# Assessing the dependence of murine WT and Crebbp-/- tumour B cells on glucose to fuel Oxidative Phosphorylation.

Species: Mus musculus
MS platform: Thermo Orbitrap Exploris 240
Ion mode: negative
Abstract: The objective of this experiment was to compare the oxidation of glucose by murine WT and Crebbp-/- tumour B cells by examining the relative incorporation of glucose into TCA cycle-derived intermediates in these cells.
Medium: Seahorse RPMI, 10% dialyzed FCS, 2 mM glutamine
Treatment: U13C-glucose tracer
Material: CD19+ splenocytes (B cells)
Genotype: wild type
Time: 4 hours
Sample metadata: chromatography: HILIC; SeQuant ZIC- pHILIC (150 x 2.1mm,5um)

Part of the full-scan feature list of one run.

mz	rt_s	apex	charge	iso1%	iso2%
115.076	95	3.3e5	-	-	-
226.108	95	3.2e5	-	-	-
183.089	95	2.8e5	-	-	-
296.114	95	2.8e5	-	-	-
101.061	95	2.7e5	-	-	-
503.207	95	2.7e5	-	-	-
199.098	95	2.6e5	-	-	-
157.051	95	2.6e5	-	-	-
227.092	95	2.5e5	-	-	-
185.082	95	2.4e5	-	-	-
217.108	95	2.3e5	-	-	-
215.092	95	2.1e5	-	-	-
224.093	95	2.1e5	-	-	-
199.061	95	2.0e5	-	-	-
213.077	95	2.0e5	-	-	-
327.109	95	2.0e5	-	-	-
187.097	95	1.9e5	-	-	-
209.046	95	1.7e5	-	-	-
420.170	95	1.6e5	-	-	-
181.062	95	1.5e5	-	-	-
170.082	95	1.5e5	-	-	-
316.140	95	1.4e5	-	-	-
188.093	95	1.4e5	-	-	-
312.145	95	1.3e5	-	-	-
240.124	95	1.3e5	-	-	-
313.129	95	1.1e5	-	-	-
143.071	95	1.1e5	-	-	-
436.165	95	1.1e5	-	-	-
326.125	95	1.0e5	-	-	-
242.103	95	1.0e5	-	-	-
297.134	95	1.0e5	-	-	-
173.082	95	9.3e4	-	-	-
183.067	95	9.3e4	-	-	-
240.088	95	9.1e4	-	-	-
197.082	95	9.0e4	-	-	-
99.045	95	8.7e4	-	-	-
245.103	95	8.3e4	-	-	-
259.082	95	8.2e4	-	-	-
198.077	95	7.9e4	-	-	-
277.108	95	7.4e4	-	-	-
210.077	95	6.0e4	-	-	-
328.140	95	5.8e4	-	-	-
324.145	95	5.5e4	-	-	-
117.056	95	4.7e4	-	-	-
311.114	96	3.7e5	-	-	-
389.154	96	3.6e5	-	-	-
205.064	96	3.4e5	-	-	-
187.061	96	2.7e5	-	-	-
201.077	96	2.7e5	-	-	-
244.119	96	2.5e5	-	-	-
513.359	96	1.8e5	1	27	-
271.119	96	1.3e5	-	-	-
183.091	96	1.2e5	-	-	-
329.124	96	1.1e5	-	-	-
257.103	96	8.3e4	-	-	-
113.061	96	7.5e4	-	-	-
231.087	96	7.3e4	-	-	-
239.040	96	7.2e4	-	-	-
255.088	96	6.5e4	-	-	-
196.061	96	6.2e4	-	-	-
522.201	96	6.1e4	-	-	-
229.108	96	6.0e4	-	-	-
372.126	97	2.1e5	1	14	-
282.098	97	1.4e5	-	-	-
185.046	97	1.4e5	-	-	-
229.072	97	1.2e5	-	-	-
605.258	97	1.1e5	-	-	-
353.188	97	1.1e5	-	-	-
203.056	97	8.3e4	-	-	-
174.077	97	6.3e4	-	-	-
216.088	97	6.1e4	-	-	-
112.999	97	5.8e4	-	-	-
201.041	97	4.3e4	-	-	-
129.019	98	4.3e5	-	-	-
91.040	98	2.0e5	-	-	-
308.058	98	2.0e5	-	-	-
215.056	98	2.0e5	-	-	-
189.077	98	1.1e5	-	-	-
82.961	98	8.3e4	-	-	-
126.056	98	3.8e4	-	-	-
257.067	98	3.1e4	-	-	-
96.970	98	3.1e5	-	-	-
243.087	98	2.1e5	-	-	-
173.046	98	2.0e5	-	-	-
207.066	98	1.3e5	-	-	-
527.407	98	7.9e4	-	-	-
179.035	98	7.8e4	-	-	-
113.036	98	6.5e4	-	-	-
375.170	98	6.3e4	-	-	-
94.993	98	5.9e4	-	-	-
580.259	98	5.7e4	-	-	-
172.993	98	4.2e4	-	-	-
140.072	99	3.4e5	-	-	-
102.056	99	1.8e5	-	-	-
147.030	99	9.3e4	-	-	-
358.142	99	7.3e4	-	-	-
168.059	99	5.8e4	-	-	-
519.202	99	5.7e4	-	-	-
194.906	99	4.4e4	-	-	-
78.919	99	3.5e4	-	-	-
125.061	99	3.5e4	-	-	-
115.007	99	3.3e4	-	-	-
79.957	100	1.2e5	-	-	-
166.059	100	1.1e5	-	-	-
380.186	100	1.0e5	-	-	-
239.067	100	4.2e4	-	-	-
167.066	100	3.9e4	-	-	-
103.040	100	3.4e4	-	-	-
183.049	100	3.3e4	-	-	-
184.109	101	6.3e4	-	-	-
266.038	101	5.4e4	-	-	-
209.091	101	5.2e4	-	-	-
74.994	101	4.0e4	-	-	-
537.212	101	3.7e4	-	-	-
627.240	101	3.6e4	-	-	-
153.072	101	3.4e4	-	-	-
266.011	101	3.4e4	-	-	-
102.020	101	3.1e4	-	-	-
99.028	101	3.1e4	-	-	-
127.051	102	5.1e4	-	-	-
183.102	102	3.5e4	-	-	-
325.156	102	3.5e4	-	-	-
147.045	102	3.1e4	-	-	-
161.046	103	1.8e5	-	-	-
100.986	103	1.2e5	-	-	-
166.050	103	8.4e4	-	-	-
505.151	103	5.7e4	-	-	-
137.036	103	5.2e4	-	-	-
118.051	104	1.1e5	-	-	-
164.035	104	7.2e4	-	-	-
286.013	104	5.6e4	-	-	-
116.035	104	5.1e4	-	-	-
127.015	104	3.6e4	-	-	-
421.168	105	1.9e5	1	20	-
133.051	105	1.3e5	-	-	-
119.035	105	8.8e4	-	-	-
240.022	105	7.0e4	-	-	-
191.035	105	5.5e4	-	-	-
124.040	105	4.0e4	-	-	-
188.939	105	3.8e4	-	-	-
541.127	105	3.4e4	-	-	-
206.047	106	6.2e5	-	-	-
168.050	106	4.6e5	-	-	-
355.098	106	3.7e5	-	-	-
166.057	106	2.0e5	-	-	-
268.071	106	7.2e4	-	-	-
305.994	106	6.7e4	-	-	-
350.095	106	5.0e4	-	-	-
443.150	106	3.9e4	-	-	-
344.977	106	3.3e4	-	-	-
632.256	107	1.7e5	1	38	-
93.001	107	1.1e5	-	-	-
399.124	107	8.1e4	-	-	-
379.138	107	7.7e4	-	-	-
343.063	107	3.6e4	-	-	-
125.036	107	3.5e4	-	-	-
172.000	107	3.4e4	-	-	-
208.043	107	3.3e4	-	-	-
172.958	108	2.2e5	-	-	-
90.971	108	1.6e5	-	-	-
272.019	108	1.4e5	-	-	-
527.133	108	7.3e4	-	-	-
357.094	108	4.8e4	-	-	-
156.943	108	4.8e4	-	-	-
162.960	108	4.2e4	-	-	-
610.212	108	4.1e4	-	-	-
433.099	108	4.0e4	-	-	-
222.915	108	3.2e4	-	-	-
270.102	108	3.2e4	-	-	-
283.260	109	8.2e4	-	-	-
122.968	109	7.7e4	-	-	-
116.072	109	4.2e4	-	-	-
738.220	109	3.5e4	-	-	-
250.037	109	2.0e5	-	-	-
395.090	109	1.1e5	-	-	-
654.238	109	5.6e4	-	-	-
253.086	109	4.1e4	-	-	-
202.072	109	3.2e4	-	-	-
93.035	110	3.1e5	-	-	-
461.062	110	3.7e4	-	-	-
312.011	111	1.3e5	-	-	-
111.009	111	3.1e4	-	-	-
93.019	112	4.2e4	-	-	-
149.001	112	3.4e4	-	-	-
106.041	113	2.9e5	-	-	-
109.041	113	1.4e5	-	-	-
92.025	113	5.4e4	-	-	-
166.066	114	4.4e4	-	-	-
207.050	114	3.6e4	-	-	-
283.254	114	3.4e4	-	-	-
448.179	114	3.3e4	-	-	-
98.025	115	4.6e5	-	-	-
556.326	115	3.4e5	1	35	-
584.357	115	3.1e5	1	31	-
92.022	115	7.3e4	-	-	-
835.532	115	6.0e4	-	-	-
79.957	116	8.5e4	-	-	-
104.987	116	3.5e4	-	-	-
165.041	117	2.7e5	-	-	-
357.047	117	1.3e5	-	-	-
